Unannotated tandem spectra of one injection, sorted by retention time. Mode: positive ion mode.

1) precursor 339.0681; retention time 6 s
#ProductMz	height
316.052	100
84.960	65
219.879	39
334.063	25
288.057	22
298.041	15
102.971	12
306.068	9
339.069	6
120.981	5
315.886	4
308.143	4
185.798	4
310.933	4
72.988	4
171.116	4
275.768	4
70.950	4
103.999	4
77.949	4
72.929	3

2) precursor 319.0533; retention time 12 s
#ProductMz	height
231.995	100
250.006	87
255.011	34
220.908	27
273.022	24
220.937	19
220.947	16
220.926	13
213.985	7
183.075	7
295.343	6
120.117	6
134.127	6
134.935	5

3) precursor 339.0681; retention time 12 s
#ProductMz	height
316.052	100
84.960	59
219.877	26
334.062	23
288.058	22
298.042	20
102.971	10
306.068	9
120.981	6
339.068	5
270.047	4
315.886	4
101.968	3
57.976	3
60.033	3
131.897	3
160.061	3
319.178	3
294.009	3

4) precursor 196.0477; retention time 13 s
#ProductMz	height
113.964	100
57.071	77
131.974	68
172.977	26
149.962	21
72.938	14
167.972	11
90.948	10
154.990	8
190.988	8
131.951	8
126.972	8
145.000	7
172.952	7
125.964	6
140.951	6
164.070	6
178.086	6
136.075	5
143.975	5
119.951	5
144.982	5

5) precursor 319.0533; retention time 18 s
#ProductMz	height
231.995	100
250.005	92
255.010	33
273.021	16
113.099	7
145.921	7
171.851	6
217.122	6
227.791	6
117.140	6
286.298	6
296.072	6
124.039	6
62.013	6
63.907	5

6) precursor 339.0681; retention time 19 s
#ProductMz	height
316.052	100
84.960	70
288.057	30
221.123	26
334.064	20
298.042	20
306.068	15
102.971	14
120.981	8
339.068	6
315.887	4
292.978	4
316.121	4
126.085	4
99.952	4
187.853	4
76.006	4
85.063	3
73.000	3
170.060	3
208.986	3

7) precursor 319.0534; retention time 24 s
#ProductMz	height
231.995	100
250.005	67
221.127	42
255.011	39
273.022	16
296.070	8
159.964	6
140.872	5
219.130	5

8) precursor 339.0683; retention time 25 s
#ProductMz	height
316.053	100
84.960	64
288.057	25
334.063	22
220.159	16
298.042	14
306.068	12
220.145	10
102.971	10
120.981	7
201.212	4
86.906	3
74.926	3
77.004	3
308.341	3
283.725	3

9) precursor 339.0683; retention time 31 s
#ProductMz	height
316.052	100
84.960	62
217.190	53
334.063	22
288.057	20
298.042	17
102.971	17
306.067	13
339.067	5
301.685	4
262.874	4
154.834	4
120.981	4
299.767	3
200.777	3
269.129	3
52.975	3
61.014	3
161.895	3
183.098	3

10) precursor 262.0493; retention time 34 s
#ProductMz	height
239.033	100
257.044	39
216.017	32
234.028	27
238.945	9
262.049	5
84.960	4
220.906	3
221.023	3
256.956	2

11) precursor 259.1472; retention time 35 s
#ProductMz	height
225.886	100
235.870	81
207.876	73
245.174	62
235.913	61
181.159	59
235.962	56
255.283	45
107.086	41
129.102	41
241.031	39
81.070	38

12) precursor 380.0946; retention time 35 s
#ProductMz	height
215.912	100
316.052	95
215.925	44
84.960	37
334.063	20
298.042	13
288.058	13
97.912	8
339.067	7
57.040	7
79.992	6

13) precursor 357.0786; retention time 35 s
#ProductMz	height
316.053	100
84.960	46
220.920	24
298.042	21
288.057	21
334.063	20
220.956	10
102.971	9
220.946	7
220.936	7
97.029	7
333.851	6
220.966	6
63.004	4
302.372	4
296.148	4
220.906	4
136.062	4
262.128	4
158.105	4

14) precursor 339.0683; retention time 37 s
#ProductMz	height
316.052	100
84.960	45
288.058	19
334.063	18
298.042	13
102.971	11
306.068	8
120.981	7
339.070	5
194.109	5
207.989	4
132.058	3
57.057	3
193.129	3
52.903	3

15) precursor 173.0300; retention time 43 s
#ProductMz	height
150.014	100
122.019	34
149.940	18
132.004	17
148.977	8
73.077	7
99.004	5
149.979	5
131.930	4
173.030	3
125.961	3
90.904	3
113.964	3
130.966	3
167.951	2
131.975	2

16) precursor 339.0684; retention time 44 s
#ProductMz	height
316.052	100
84.960	62
288.057	29
219.819	28
334.064	25
298.041	18
102.971	15
306.068	8
339.067	7
315.885	6
120.981	4
208.207	4
102.967	3
75.956	3
211.068	3
92.926	3
262.863	3

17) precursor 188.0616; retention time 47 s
#ProductMz	height
57.071	100
165.046	61
174.051	40
137.014	22
146.020	16
123.946	9
163.940	9
182.953	7
55.935	7
128.071	7
84.045	6
164.942	6
146.961	6
156.040	6
181.951	5
170.118	5
105.935	5
170.081	5
126.055	4
124.946	4
111.044	4
171.101	4

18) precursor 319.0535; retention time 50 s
#ProductMz	height
216.139	100
231.995	89
250.005	79
255.011	42
273.021	20
229.059	16
240.008	9
116.071	7
228.057	6
191.039	6
255.138	5
182.955	5
166.825	5
213.985	5
238.079	5
57.071	4

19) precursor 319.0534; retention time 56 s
#ProductMz	height
231.995	100
250.005	87
180.984	48
255.011	39
273.022	19
301.118	19
240.987	17
162.973	14
84.960	9
213.985	9
198.995	7
278.027	4
100.076	3
133.864	3
154.820	3
70.066	3
295.894	3
252.915	3
123.995	3
77.075	3
283.131	3
134.097	3

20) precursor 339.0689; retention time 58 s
#ProductMz	height
316.052	100
84.960	64
288.057	24
334.063	23
298.042	20
102.971	14
306.068	12
293.054	10
219.048	9
339.069	9
219.035	7
120.981	5
311.065	5
270.047	4
149.012	3
330.070	2
196.097	2

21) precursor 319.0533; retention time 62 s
#ProductMz	height
231.995	100
250.005	81
255.011	39
273.021	22
221.179	9
213.985	7
296.070	3
278.027	3
237.000	2
57.071	2

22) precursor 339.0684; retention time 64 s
#ProductMz	height
316.052	100
84.960	61
288.057	26
334.063	24
298.042	18
102.971	14
306.068	12
120.981	5
339.069	5
270.047	3
315.886	2

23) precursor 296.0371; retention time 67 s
#ProductMz	height
272.984	100
231.995	91
250.005	89
255.011	37
194.011	33
254.973	29
167.995	21
273.021	19
249.967	13
176.000	8
213.984	7
268.016	3
267.978	2
231.959	2
191.011	2

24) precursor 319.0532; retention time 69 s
#ProductMz	height
231.995	100
250.006	76
220.008	38
255.011	37
273.022	21
296.071	15
240.009	12
213.985	8
57.071	7
124.061	5
284.000	5
135.988	5
278.836	5
96.855	4
51.058	4
79.879	4
53.996	4

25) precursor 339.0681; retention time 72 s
#ProductMz	height
215.887	100
316.052	69
84.960	51
334.063	21
288.057	18
298.041	16
102.970	9
306.067	7
230.820	6
176.872	6
339.068	6
120.981	5

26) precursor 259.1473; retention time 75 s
#ProductMz	height
225.886	100
235.871	89
207.876	81
245.175	49
149.132	47
107.086	43
253.881	33
162.878	29
70.018	28

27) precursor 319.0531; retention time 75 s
#ProductMz	height
231.995	100
250.005	96
220.004	54
255.011	42
273.021	15
296.071	7
138.172	6
260.970	5
57.071	5
103.970	5

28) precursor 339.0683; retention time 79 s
#ProductMz	height
316.052	100
84.960	66
288.057	26
298.042	23
334.063	22
306.068	9
102.971	9
120.981	8
315.886	5
339.069	4
264.037	3
135.081	3
247.956	3

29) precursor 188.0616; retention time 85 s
#ProductMz	height
57.071	100
165.046	62
174.051	39
137.014	26
146.020	18
123.946	11
163.940	10
55.935	9
182.953	9
164.942	8
181.951	7
105.935	6
156.040	6
128.071	5
84.045	5
124.946	5
95.050	4
170.118	4
170.081	4
126.055	4
119.975	4
153.956	4

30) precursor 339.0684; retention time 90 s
#ProductMz	height
316.052	100
84.960	64
334.062	24
288.058	20
298.044	13
102.971	13
306.068	8
120.981	8
172.992	4
146.923	4
178.928	4
123.911	4
93.962	4
102.874	4
71.975	4

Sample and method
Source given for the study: environmental samples
Preparation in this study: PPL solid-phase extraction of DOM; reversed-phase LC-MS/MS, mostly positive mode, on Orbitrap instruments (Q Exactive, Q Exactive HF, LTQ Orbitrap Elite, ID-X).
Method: laboratory 8
Material: algae extract
Extract: PPL solid-phase extraction
Dataset: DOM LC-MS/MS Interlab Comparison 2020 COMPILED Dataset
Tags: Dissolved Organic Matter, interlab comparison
